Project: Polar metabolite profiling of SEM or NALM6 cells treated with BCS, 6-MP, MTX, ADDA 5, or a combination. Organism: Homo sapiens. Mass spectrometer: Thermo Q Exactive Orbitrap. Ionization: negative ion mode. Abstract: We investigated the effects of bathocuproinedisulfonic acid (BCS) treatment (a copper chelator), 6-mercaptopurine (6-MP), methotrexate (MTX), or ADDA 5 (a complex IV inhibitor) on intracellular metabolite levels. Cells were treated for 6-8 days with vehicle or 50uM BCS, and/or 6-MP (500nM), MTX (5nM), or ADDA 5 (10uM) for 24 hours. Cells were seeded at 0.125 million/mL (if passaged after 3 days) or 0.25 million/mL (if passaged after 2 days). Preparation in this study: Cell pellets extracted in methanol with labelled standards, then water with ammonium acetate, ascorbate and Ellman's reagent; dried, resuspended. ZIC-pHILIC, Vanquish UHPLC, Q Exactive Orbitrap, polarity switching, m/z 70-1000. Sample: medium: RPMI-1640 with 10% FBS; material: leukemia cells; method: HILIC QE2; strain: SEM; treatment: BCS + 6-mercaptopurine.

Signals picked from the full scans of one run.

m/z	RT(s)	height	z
359.007	654	2.0e5	-
121.042	654	2.0e5	-
345.058	655	1.3e6	1
192.052	655	1.5e6	1
213.052	655	2.0e5	-
465.089	656	1.3e6	1
170.995	656	9.0e5	-
365.037	656	4.9e5	1
356.063	656	2.8e5	-
109.042	656	2.5e5	-
206.031	656	2.1e5	-
134.047	656	2.0e5	-
289.033	658	8.7e5	-
88.988	658	5.6e5	-
78.959	658	3.1e5	-
174.014	658	2.1e5	-
218.031	658	2.1e5	-
338.073	659	4.8e5	1
389.017	659	3.2e5	-
146.011	659	2.4e5	-
452.050	661	1.8e5	-
266.088	661	7.0e5	1
149.010	661	1.9e5	-
134.990	662	5.5e5	-
118.016	662	3.2e5	-
237.026	662	2.7e5	-
365.084	664	2.0e6	1
78.959	664	3.9e5	-
440.999	664	2.4e5	1
247.046	664	2.0e5	-
497.056	665	2.3e5	-
135.026	665	2.1e6	-
164.058	665	1.2e6	1
157.013	665	6.5e5	-
72.993	665	6.0e5	-
135.022	665	3.7e5	-
171.031	665	1.8e5	-
333.047	665	1.7e5	-
437.019	667	2.2e6	-
426.021	667	1.3e6	-
228.997	667	8.0e5	-
332.063	667	8.0e5	1
208.047	667	3.1e5	-
273.025	667	2.5e5	-
156.014	667	2.4e5	-
574.091	667	2.1e5	-
587.980	667	2.1e5	-
81.046	667	2.0e5	-
573.107	667	1.8e5	1
171.140	667	1.8e5	-
735.982	668	1.9e6	1
88.988	668	1.7e6	-
117.021	668	1.7e6	-
438.983	668	1.4e6	1
307.048	668	1.1e6	1
306.052	668	3.4e5	-
86.025	668	2.7e5	-
422.791	668	2.3e5	1
438.022	669	2.8e5	1
415.037	670	1.9e6	1
647.007	670	1.1e6	1
534.970	670	8.0e5	1
282.020	670	5.4e5	-
367.487	670	4.2e5	-
264.474	670	3.9e5	2
278.057	670	2.4e5	-
105.758	670	2.0e5	-
392.904	671	6.0e5	1
379.033	671	1.4e6	-
135.072	671	1.2e6	-
279.053	671	1.0e6	-
134.049	671	8.0e5	-
99.009	671	7.8e5	-
422.993	671	6.2e5	-
422.999	671	5.3e5	1
135.040	671	4.4e5	-
350.042	671	3.8e5	-
307.067	671	2.2e5	-
116.037	671	1.7e5	-
281.051	672	2.5e5	-
545.968	672	2.4e5	-
378.037	673	4.1e5	-
458.040	673	2.8e5	1
311.062	673	2.0e5	-
423.254	674	1.8e5	-
363.069	674	9.6e5	1
351.038	676	1.4e6	1
87.009	676	1.3e6	-
99.009	676	5.8e5	-
303.036	676	3.1e5	1
211.002	676	2.6e5	-
104.036	676	2.5e5	-
346.056	676	1.8e5	-
402.996	677	8.5e5	-
96.960	677	5.2e5	-
308.979	677	3.4e5	-
291.083	678	4.8e5	-
266.052	678	2.9e5	-
319.044	679	5.0e5	1
334.042	679	3.5e5	-
176.021	679	1.8e5	-
380.036	679	1.8e5	-
380.064	679	1.7e5	-
362.052	679	1.7e5	1
226.019	679	1.7e5	-
129.021	682	2.6e6	-
87.009	682	1.3e6	-
368.009	682	1.1e6	1
363.038	682	3.9e5	-
317.015	682	3.7e5	1
219.176	682	3.5e5	-
362.085	682	2.5e5	1
267.036	682	1.7e5	-
335.074	683	6.5e5	-
309.047	683	3.5e5	-
459.001	683	3.4e5	-
94.981	683	2.7e6	-
357.970	683	6.9e5	-
96.960	683	6.3e5	-
241.012	683	6.1e5	1
88.040	683	3.2e5	-
72.993	683	3.0e5	-
333.058	683	1.7e5	-
158.011	684	4.0e5	-
114.021	684	2.5e5	-
128.000	686	1.9e6	-
78.959	686	1.9e5	-
94.981	687	2.6e6	-
201.053	687	1.1e6	1
117.021	687	7.3e5	-
372.004	687	2.4e5	-
261.949	689	7.6e5	1
580.027	689	1.6e5	-
341.073	690	9.0e5	1
135.026	690	5.7e5	-
128.000	692	2.4e6	-
99.009	692	6.6e5	-
451.074	692	3.1e5	1
303.084	693	7.1e5	1
96.960	693	7.5e5	-
285.073	693	5.0e5	1
421.043	695	9.6e5	-
206.031	695	9.5e5	-
188.021	695	7.0e5	-
134.047	695	6.6e5	-
237.026	695	3.6e5	-
154.976	695	2.5e5	-
357.047	695	1.7e5	-
360.058	696	1.9e5	-
404.028	696	1.7e6	-
403.032	696	4.6e5	-
184.987	696	3.3e5	-
78.959	696	1.9e5	-
316.012	696	1.8e5	-
368.977	696	1.8e5	1
350.054	696	1.8e5	-
262.025	696	1.7e5	-
334.010	698	1.2e6	-
263.022	698	5.8e5	1
72.993	698	4.1e5	-
277.057	698	2.4e5	-
246.991	698	2.2e5	-
144.032	698	1.8e5	-
88.988	699	8.4e5	-
149.010	699	8.4e5	-
359.074	699	4.5e5	-
334.023	699	3.9e5	1
254.980	699	2.7e5	-
293.050	701	2.2e5	-
99.009	701	5.2e5	-
488.051	701	4.2e5	1
235.046	701	3.4e5	-
405.032	701	2.7e5	-
335.043	701	2.3e5	-
365.018	701	2.1e5	1
402.012	701	2.0e5	-
135.026	702	5.7e5	-
219.063	702	1.7e5	-
257.981	704	2.2e6	1
96.960	704	9.8e5	-
393.012	704	9.6e5	-
396.960	704	8.4e5	-
391.033	704	6.5e5	-
304.982	704	5.0e5	-
135.037	704	4.8e5	-
565.049	704	4.5e5	-
135.058	704	3.4e5	-
364.991	704	3.2e5	1
229.987	704	2.8e5	-
138.987	704	2.7e5	-
421.055	704	2.7e5	-
294.083	704	2.7e5	-
146.047	704	2.4e5	-
319.079	704	2.4e5	-
307.989	704	2.4e5	-
214.017	704	2.2e5	-
517.997	704	2.1e5	1
382.063	704	2.1e5	-
273.073	704	2.1e5	-
503.055	704	2.0e5	-
166.055	704	1.9e5	-
392.016	704	1.9e5	-
381.981	704	1.9e5	-
177.030	704	1.7e5	-
276.073	704	1.7e5	-
100.988	705	6.5e5	-
337.022	705	4.4e5	1
440.998	705	3.8e5	1
265.057	705	1.9e5	-
450.089	705	1.9e5	-
343.031	705	1.7e5	1
353.054	707	1.9e5	-
424.042	707	2.1e6	-
406.044	707	8.2e5	1
439.035	707	4.1e5	-
285.025	707	2.6e5	1
179.021	707	2.1e5	-
579.964	707	2.0e5	-
165.033	708	4.4e5	-
423.058	708	4.0e5	-
365.036	708	3.5e5	-
367.050	708	2.9e5	1
168.982	708	2.8e5	-
417.053	708	2.7e5	-
381.049	708	2.4e5	-
193.036	708	2.0e5	-
323.061	708	1.9e5	-
424.055	710	1.3e6	-
94.981	710	2.7e6	-
87.009	710	2.0e6	-
405.048	710	2.3e5	-
397.062	710	2.0e5	-
460.052	710	1.9e5	-
408.047	710	1.8e5	-
100.988	711	2.2e6	-
362.085	711	1.7e6	1
267.036	711	1.1e6	1
441.050	711	9.9e5	1
409.099	711	9.6e5	1
409.044	711	5.6e5	-
348.058	711	3.7e5	-
381.079	711	3.1e5	-
383.064	711	2.4e5	1
572.123	711	2.0e5	1
185.113	711	1.9e5	-
279.036	712	3.8e5	-
578.961	713	7.8e5	-
443.014	713	7.5e5	-
328.980	713	1.8e5	-
242.031	714	7.7e5	-
313.004	714	7.2e5	-
233.011	714	5.7e5	-
304.000	714	4.5e5	-
345.058	714	2.6e5	-
312.008	714	2.0e5	-
338.967	714	1.9e5	-
304.996	715	1.7e6	1
306.015	716	2.3e6	-
263.022	716	9.7e5	1
418.960	716	6.8e5	-
235.027	716	3.8e5	-
89.010	716	2.7e5	-
546.987	716	2.0e5	1
539.002	716	1.8e5	1
651.077	716	1.8e5	1
322.972	717	1.4e6	1
245.011	717	5.1e5	-
262.025	717	2.5e5	-
128.969	717	9.8e5	1
336.057	717	8.3e5	1
201.053	717	8.2e5	-
296.026	717	4.4e5	-
340.982	717	4.4e5	-
200.954	717	3.5e5	-
278.015	717	3.5e5	-
221.939	717	3.3e5	-
321.008	717	2.3e5	1
161.028	717	1.9e5	-
611.147	717	1.8e5	-
273.006	718	1.9e5	-
290.948	719	6.1e5	1
305.063	719	5.1e5	-
617.155	719	3.0e5	1
202.942	719	2.9e5	-
410.991	719	2.2e5	1
277.018	719	2.0e5	-
324.057	719	1.8e5	-
364.053	720	1.8e6	1
133.016	720	1.2e6	-
132.996	720	4.4e5	-
299.917	720	4.0e5	1
226.933	720	3.7e5	-
149.956	720	2.7e5	-
300.914	720	2.6e5	-
219.063	720	1.9e5	-
270.992	720	1.8e5	-
215.057	720	1.8e5	-
588.076	721	3.2e5	-
292.068	722	5.6e5	1
76.970	722	3.3e5	-
154.949	722	3.3e5	-
204.981	722	2.4e5	-
304.012	722	2.1e5	-
289.001	723	2.1e5	-
210.973	725	2.3e5	-
96.960	726	2.4e6	-
110.971	726	4.5e5	-
200.966	726	3.0e5	-
288.950	727	1.7e5	-
594.927	730	3.1e5	1
235.010	732	7.6e5	1
231.015	732	2.8e5	-
216.910	734	4.0e5	-
302.967	734	1.9e5	-
111.021	734	1.8e5	-
402.996	735	6.1e5	-
320.063	735	3.8e5	-
504.930	735	1.8e6	1
251.962	735	9.7e5	2
194.928	735	7.5e5	-
392.904	735	3.6e5	-
442.018	736	3.2e5	1
492.932	736	2.1e5	-
186.005	737	5.4e5	-
142.016	737	3.5e5	-
460.052	737	2.0e5	-
362.085	738	7.0e5	1
304.982	738	5.2e5	-
141.021	738	2.4e5	-
415.956	738	2.4e5	-
98.956	738	2.1e5	-
174.042	738	1.9e5	-
103.004	740	3.5e5	-
440.049	740	2.7e5	-
124.018	741	1.6e6	1
216.016	741	1.5e6	1
123.010	741	1.2e6	1
125.026	741	7.6e5	1
365.037	741	3.1e5	1
211.002	741	2.0e5	-
438.034	741	1.9e5	-
290.968	742	1.2e6	1
305.063	743	2.7e5	1
318.047	743	2.1e5	-
244.047	744	4.1e5	1
191.021	747	1.5e6	-
124.000	747	1.2e6	-
423.023	748	5.6e5	1
422.039	748	2.6e5	-
163.026	749	2.2e6	1
338.989	749	1.9e6	1
310.989	749	2.5e5	-
604.071	751	2.3e5	1
363.018	753	1.8e6	1
481.978	753	1.4e6	1
251.470	753	5.6e5	-
360.069	753	1.8e5	-
503.946	755	3.7e5	1
201.041	755	2.5e5	-
78.959	755	1.7e5	-
219.015	755	1.7e5	-
277.057	755	1.7e5	-
363.037	756	3.2e5	-
477.100	756	2.8e5	1
453.089	756	2.1e5	-
122.992	758	1.2e6	1
108.005	758	6.2e5	-
421.063	758	4.3e5	-
369.000	758	1.9e5	-
333.047	758	1.9e5	-
382.063	759	6.2e5	1
274.057	759	2.9e5	1
449.058	759	2.8e5	-
110.992	761	1.6e6	-
381.049	761	1.2e6	1
247.010	761	5.8e5	1
96.970	761	4.8e5	-
335.062	762	1.1e6	1
197.976	762	1.0e6	-
198.060	762	6.4e5	-
337.042	762	4.9e5	1
166.016	762	3.3e5	-
380.052	762	3.0e5	-
344.977	762	2.9e5	-
359.026	762	2.1e5	1
184.026	762	2.0e5	-
137.037	762	1.7e5	-
402.046	764	7.2e5	1
378.028	764	1.6e6	1
326.061	764	3.1e5	1
287.052	764	3.0e5	-
243.063	764	2.4e5	-
108.005	765	2.3e6	1
286.068	765	2.0e6	1
197.995	765	1.4e6	-
168.985	765	6.3e5	-
110.992	767	2.5e6	-
129.021	767	1.4e6	-
136.995	767	9.7e5	-
107.992	767	6.9e5	-
